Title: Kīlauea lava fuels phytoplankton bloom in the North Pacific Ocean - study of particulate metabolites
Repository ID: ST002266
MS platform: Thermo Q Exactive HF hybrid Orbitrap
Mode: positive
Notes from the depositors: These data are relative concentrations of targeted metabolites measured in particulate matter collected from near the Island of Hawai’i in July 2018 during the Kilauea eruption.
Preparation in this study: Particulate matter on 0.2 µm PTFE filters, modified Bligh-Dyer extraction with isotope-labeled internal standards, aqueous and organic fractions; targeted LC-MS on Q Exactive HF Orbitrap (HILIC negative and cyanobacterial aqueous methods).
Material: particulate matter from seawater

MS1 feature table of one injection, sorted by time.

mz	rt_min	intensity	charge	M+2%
428.2492	2.93	6.7e4	-	-
216.0953	2.94	1.3e5	-	-
128.1071	2.94	1.0e5	-	-
102.1281	2.95	3.0e5	-	-
214.9004	2.96	4.8e4	-	-
222.6025	2.97	4.8e4	-	-
220.0828	2.97	3.3e5	1	-
98.9846	2.98	7.5e4	-	-
208.1907	2.98	8.1e5	1	-
180.1594	2.98	4.3e5	1	-
107.0706	2.98	3.8e5	1	-
101.0965	2.98	5.3e4	-	-
119.0857	2.99	5.4e4	-	-
142.0701	2.99	4.4e4	-	-
190.0320	3.00	8.3e4	-	-
374.1096	3.00	8.1e4	-	-
216.0961	3.01	1.5e5	-	-
325.1758	3.02	6.9e4	-	-
214.0637	3.02	5.6e4	-	-
231.1162	3.02	5.2e5	-	-
157.0859	3.02	6.7e4	-	-
104.0710	3.03	7.8e4	-	-
221.0743	3.05	5.6e4	-	-
207.0587	3.05	5.5e5	1	5
99.5316	3.05	4.3e5	-	-
171.1015	3.07	4.4e4	-	-
150.0852	3.08	1.0e5	-	-
150.0142	3.08	4.1e5	-	-
196.0906	3.08	1.1e5	-	-
214.9004	3.08	4.8e4	-	-
142.9963	3.09	5.1e4	-	-
186.1489	3.10	2.1e5	1	-
214.0638	3.11	4.9e4	-	-
232.1197	3.12	6.2e4	-	-
120.0238	3.13	1.1e6	1	-
222.0985	3.16	7.0e5	1	-
147.0917	3.16	5.9e4	-	-
216.0960	3.18	1.3e5	-	-
157.0859	3.19	6.0e4	-	-
272.1856	3.23	3.9e5	1	-
120.0238	3.24	1.0e6	-	-
243.1829	3.24	6.1e5	2	-
221.0742	3.24	3.3e5	1	-
99.0140	3.24	6.5e4	-	-
316.2229	3.26	5.1e4	-	-
99.0140	3.26	6.2e4	-	-
213.2832	3.27	5.0e4	-	-
302.2073	3.28	6.7e4	-	-
239.0848	3.28	9.0e4	-	-
123.0441	3.28	6.9e4	-	-
99.0140	3.29	7.7e4	-	-
111.0206	3.30	4.3e5	-	-
354.0332	3.30	8.3e4	-	-
259.1475	3.30	3.9e5	-	-
176.5537	3.30	3.3e5	-	-
159.0304	3.30	1.2e5	-	-
184.1696	3.30	8.1e4	-	-
334.1396	3.30	4.4e4	-	-
316.0527	3.31	5.1e4	-	-
147.0916	3.31	8.0e4	-	-
149.0234	3.32	4.3e5	-	-
131.0856	3.32	4.1e5	1	-
221.1697	3.34	1.4e5	-	-
228.0689	3.36	4.3e5	-	-
216.0963	3.37	1.5e5	-	-
99.0140	3.37	6.7e4	-	-
119.0857	3.37	4.6e4	-	-
120.0238	3.39	9.5e5	-	-
149.0234	3.39	4.1e5	-	-
99.0141	3.39	6.5e4	-	-
172.9963	3.39	4.5e4	-	-
214.1149	3.40	5.0e4	-	-
142.1227	3.43	5.7e4	-	-
171.1015	3.44	5.1e4	-	-
167.0273	3.45	7.9e4	-	-
233.9667	3.45	6.2e4	-	-
181.0430	3.49	1.5e5	-	-
416.2280	3.49	7.1e4	-	-
330.2387	3.49	4.8e4	-	-
332.2180	3.51	4.4e4	-	-
402.2123	3.52	5.8e5	1	-
99.0140	3.53	7.0e4	-	-
222.6019	3.53	4.5e4	-	-
386.1095	3.54	4.7e4	-	-
214.0630	3.56	4.5e4	-	-
116.0022	3.57	3.6e5	-	-
163.0390	3.58	1.9e5	-	-
135.0441	3.58	5.9e4	-	-
251.1853	3.58	1.1e5	1	-
273.1672	3.58	7.8e4	-	-
120.0238	3.61	8.2e5	-	-
316.2231	3.61	5.2e4	-	-
171.1016	3.61	4.4e4	-	-
254.0700	3.62	5.1e4	-	-
243.0442	3.62	6.6e4	-	-
223.0536	3.63	3.9e5	1	5
157.0860	3.63	7.2e4	-	-
460.3119	3.63	6.6e4	-	-
432.2807	3.63	9.1e5	1	3
279.1704	3.63	5.2e4	-	-
